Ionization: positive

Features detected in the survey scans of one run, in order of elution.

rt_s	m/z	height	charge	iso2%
969	603.519	4.4e1	-	-
969	508.463	2.7e1	-	-
969	643.564	2.6e1	-	-
969	102.136	2.2e1	-	-
970	593.540	5.0e1	-	-
970	586.493	4.3e1	-	-
970	520.456	3.2e1	-	-
970	101.513	9.2e0	-	-
970	536.482	5.7e1	-	-
970	692.642	4.5e1	-	-
970	603.530	3.7e1	-	-
970	226.950	3.0e1	-	-
970	141.001	2.4e1	-	-
970	587.485	2.2e1	-	-
970	186.980	2.0e1	-	-
970	338.336	1.7e1	-	-
970	454.412	8.1e0	-	-
971	551.490	3.5e1	-	-
971	617.549	3.3e1	-	-
971	549.488	3.2e1	-	-
971	629.537	2.9e1	-	-
971	506.439	2.5e1	-	-
971	621.575	4.8e1	-	-
971	651.616	4.3e1	-	-
971	510.468	4.1e1	-	-
971	591.517	4.0e1	-	-
971	704.648	3.7e1	-	-
971	656.560	3.6e1	-	-
971	547.466	2.9e1	-	-
971	559.467	2.5e1	-	-
971	612.600	2.5e1	-	-
971	310.299	1.2e1	-	-
971	383.251	1.1e1	-	-
972	686.618	4.3e1	-	-
972	512.484	3.6e1	-	-
972	643.544	3.1e1	-	-
972	659.566	4.0e1	-	-
972	680.645	3.5e1	-	-
972	141.991	1.7e1	-	-
972	149.025	1.2e1	-	-
973	579.531	5.5e1	-	-
973	690.631	4.6e1	-	-
973	631.545	4.0e1	-	-
973	600.517	3.8e1	-	-
973	679.640	3.8e1	-	-
973	441.279	3.7e1	-	-
973	496.458	3.0e1	-	-
973	532.447	2.6e1	-	-
973	492.427	2.2e1	-	-
973	145.956	1.7e1	-	-
974	621.581	5.3e1	-	-
974	563.495	4.4e1	-	-
974	706.653	3.4e1	-	-
974	724.637	3.3e1	-	-
974	146.981	3.2e1	-	-
974	539.493	3.2e1	-	-
974	528.505	2.8e1	-	-
974	714.640	2.6e1	-	-
974	482.437	2.4e1	-	-
974	630.551	5.8e1	-	-
974	581.535	5.2e1	-	-
974	688.619	5.0e1	-	-
974	589.508	3.5e1	-	-
974	734.679	2.9e1	-	-
974	613.517	2.8e1	-	-
975	609.571	5.2e1	-	-
975	672.591	5.2e1	-	-
975	623.592	4.7e1	-	-
975	565.515	4.4e1	-	-
975	441.285	3.7e1	-	-
975	498.465	3.2e1	-	-
975	720.680	2.9e1	-	-
975	158.969	2.6e1	-	-
975	229.139	2.5e1	-	-
975	821.478	1.2e1	-	-
975	501.487	6.1e0	-	-
975	567.533	4.8e1	-	-
975	583.552	3.2e1	-	-
975	642.173	2.4e1	-	-
975	103.962	2.3e1	-	-
975	338.325	1.9e1	-	-
975	631.140	1.5e1	-	-
975	112.519	1.2e1	-	-
976	678.637	5.0e1	-	-
976	617.540	4.5e1	-	-
976	657.566	3.8e1	-	-
976	141.985	2.1e1	-	-
976	471.308	1.9e1	-	-
976	715.144	1.4e1	-	-
976	124.089	1.2e1	-	-
976	624.585	5.7e1	-	-
976	595.548	4.5e1	-	-
976	522.467	4.4e1	-	-
976	677.613	3.4e1	-	-
976	689.617	3.3e1	-	-
976	653.625	2.3e1	-	-
976	430.902	1.4e1	-	-
976	170.097	1.4e1	-	-
976	100.020	9.1e0	-	-
977	525.489	3.1e1	-	-
